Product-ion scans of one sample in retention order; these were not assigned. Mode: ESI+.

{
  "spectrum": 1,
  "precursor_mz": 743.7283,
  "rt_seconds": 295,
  "mz": [110.0706,120.0795,129.1019,131.0814,133.0600,159.0766,169.0945,171.1099,173.0913,173.1288,175.1195,183.1101,185.0905,186.1204,187.0852,199.1053,201.1202,202.0891,213.0874,226.1553,240.1306,254.1485,258.1427,269.1637,284.1597,302.1001,313.1513,331.1563,341.1790,412.2128,413.2171,416.2578,471.2800,498.3257,602.3248,659.3461],
  "intensity": [55,63,100,30,28,67,41,34,36,49,52,47,29,52,35,39,57,29,37,39,31,39,57,30,28,27,42,34,54,34,26,27,28,29,33,93]
}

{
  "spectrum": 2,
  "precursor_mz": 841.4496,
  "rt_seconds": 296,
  "mz": [102.0546,110.0698,127.0851,129.1014,136.0746,155.0812,159.0910,166.0610,169.1315,172.1089,183.1110,186.1208,201.0880,214.1152,223.1548,226.0836,227.1051,237.1309,240.1350,245.0713,252.1342,325.1875,355.1746,356.1443,364.2110,412.2136,415.1724,434.2600,451.2642,592.3494,622.0450,668.3713,698.3842,745.8824,746.3853,806.3964],
  "intensity": [31,68,39,66,22,55,41,34,24,23,43,24,31,37,22,22,45,100,23,25,38,22,31,27,22,30,22,22,41,22,23,28,22,26,24,25]
}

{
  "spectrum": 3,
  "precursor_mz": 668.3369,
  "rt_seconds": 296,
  "mz": [110.0702,120.0790,129.0646,129.1020,130.0834,136.0754,139.0852,143.0757,143.1137,147.1139,152.0539,171.1110,173.1251,201.1206,206.0979,208.1050,210.0922,213.0946,226.1512,227.1019,235.1108,237.1345,242.1806,244.1644,251.1213,265.1716,270.1746,279.1170,315.1601,390.2000,397.2232,427.2588,428.2451,540.0062,622.0284,623.0326],
  "intensity": [13,13,8,31,8,12,7,7,7,8,6,6,6,6,8,9,6,8,7,8,6,6,6,7,25,7,7,12,6,6,6,7,8,9,100,22]
}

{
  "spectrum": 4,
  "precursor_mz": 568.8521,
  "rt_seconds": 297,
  "mz": [89.0564,97.0414,102.0692,110.0696,120.0810,121.0819,129.1022,133.0850,136.0725,144.0755,147.1180,155.0933,159.0969,166.0850,173.1269,177.1107,183.1503,186.1198,191.1140,201.1220,210.1151,212.1366,213.0881,226.1541,229.1218,231.1141,256.1213,274.1031,284.1573,287.1449,304.1706,316.1234,349.1770,367.7495,375.1801,523.2552],
  "intensity": [12,12,39,12,56,12,46,100,19,34,11,19,12,23,13,77,12,13,13,32,13,18,17,17,16,17,13,13,13,13,13,12,11,13,13,12]
}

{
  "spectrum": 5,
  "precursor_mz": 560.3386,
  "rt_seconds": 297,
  "mz": [102.0528,102.0658,110.0702,112.0877,115.0762,120.0806,124.0789,129.1017,133.0850,139.0856,141.1008,146.0946,152.0528,155.0979,157.0980,159.0884,167.1152,169.1308,171.1124,177.1099,187.1410,189.0669,192.0797,213.0852,226.1540,227.1759,231.1018,239.1493,251.1537,261.0874,339.2391,344.1351,383.2061,404.2233,441.2027,496.2451],
  "intensity": [15,35,35,20,18,64,33,73,100,17,19,25,16,23,19,17,16,29,16,43,35,15,18,25,17,15,16,21,18,17,20,18,16,15,17,16]
}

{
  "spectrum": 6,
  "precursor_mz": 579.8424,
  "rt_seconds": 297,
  "mz": [102.0642,110.0678,120.0800,127.0878,129.1018,132.0981,133.0849,136.0733,141.0650,144.0755,153.1002,155.0986,157.1315,166.0892,168.1171,177.1107,178.1148,185.0919,186.1206,188.0986,201.1196,202.0835,213.0856,215.1349,221.1348,227.0591,230.1085,243.1305,264.0992,299.2041,309.1153,342.1347,357.1684,441.1961,463.2484,515.2360],
  "intensity": [22,34,21,20,38,18,99,25,19,43,19,21,19,43,18,100,29,26,17,60,17,17,21,25,19,18,17,31,19,18,19,18,17,20,25,18]
}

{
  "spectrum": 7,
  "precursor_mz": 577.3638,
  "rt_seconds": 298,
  "mz": [110.0691,120.0774,124.0766,129.1011,130.1077,133.0843,136.0749,144.0764,152.0526,159.0906,166.0627,166.0896,168.0983,177.1123,183.1475,185.0899,197.1602,198.1300,199.1065,200.1356,201.1204,209.0988,215.1342,221.1361,229.0915,231.1299,232.1282,243.1317,245.1252,326.1454,342.2112,357.1817,455.7663,474.2592,517.2729,558.2408],
  "intensity": [71,38,25,45,26,61,25,100,23,27,30,32,22,67,26,25,36,36,35,21,38,34,29,24,31,29,21,25,27,30,21,22,22,23,21,22]
}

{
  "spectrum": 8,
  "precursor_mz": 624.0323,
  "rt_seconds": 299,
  "mz": [393.9690,413.9738,455.9869,475.9914,477.9878,540.0046,558.0148,622.0284,624.0318],
  "intensity": [3,2,3,3,4,11,5,100,2]
}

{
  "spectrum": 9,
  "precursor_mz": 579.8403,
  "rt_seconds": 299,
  "mz": [101.0666,102.0653,104.0480,110.0707,120.0809,124.0802,129.1029,133.0854,134.0886,141.0997,146.0910,155.0971,156.0782,156.1039,159.1023,166.0632,171.1136,173.1263,177.1104,181.0959,183.1498,186.1237,187.1050,189.0954,197.1278,201.1155,213.0847,226.1545,227.1668,254.1547,283.1764,287.1594,304.1237,413.1118,472.2404,527.2621],
  "intensity": [17,51,17,31,27,34,59,100,19,17,29,34,37,16,23,16,16,23,52,15,15,20,15,17,19,16,23,34,15,22,19,13,18,14,15,17]
}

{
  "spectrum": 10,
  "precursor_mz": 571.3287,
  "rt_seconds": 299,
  "mz": [104.0545,110.0704,120.0640,120.0793,129.1002,133.0840,136.0747,144.0743,158.0947,166.0596,167.0872,171.1102,177.1020,183.1198,183.1479,192.1024,203.0850,207.1172,215.1328,223.0819,235.1199,237.1235,237.1582,238.1257,251.1157,251.1526,258.1415,285.1322,316.1423,349.1838,382.1860,400.1591,404.1631,497.2097,499.2237,537.2872],
  "intensity": [16,79,15,44,44,26,43,19,16,17,16,17,14,19,19,25,14,18,26,14,72,100,14,26,18,15,15,22,18,15,34,19,15,36,15,15]
}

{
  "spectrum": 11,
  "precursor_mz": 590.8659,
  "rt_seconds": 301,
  "mz": [102.0663,117.0878,120.0794,129.1023,132.0775,133.0847,144.0768,155.0971,159.0936,166.0850,173.1266,175.0921,177.1111,183.1461,187.1413,199.1209,213.0854,215.1365,217.1346,221.1362,227.1771,229.1485,245.1312,258.1481,260.0831,284.1258,292.1658,310.2169,334.1870,346.1689,415.2559,415.6712,437.1976,454.2608,474.2379,552.2743],
  "intensity": [21,15,18,57,16,100,32,28,15,20,19,16,73,16,15,20,19,15,13,44,15,17,17,15,15,16,17,18,14,20,16,13,13,14,17,15]
}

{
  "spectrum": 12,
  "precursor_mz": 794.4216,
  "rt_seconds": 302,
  "mz": [110.0716,120.0798,129.1003,131.0813,136.0752,159.0759,173.1268,183.1125,185.0917,186.1227,197.1252,201.1222,213.0843,217.0829,226.1556,229.1173,245.0749,254.1510,258.1445,286.1723,313.1492,341.1811,344.1438,346.1034,362.1520,399.2405,402.2341,412.2163,413.2158,430.2272,471.2682,498.3043,525.3006,543.3161,671.3674,730.3846],
  "intensity": [32,61,56,56,37,65,28,28,55,54,31,63,37,35,31,87,87,32,54,41,43,100,38,27,31,35,30,39,49,89,29,28,31,33,32,28]
}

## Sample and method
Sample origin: Homo sapiens
MS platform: maXis
Method: aqueous extract, maXis
Material: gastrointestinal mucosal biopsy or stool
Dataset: Human dataset
Accession: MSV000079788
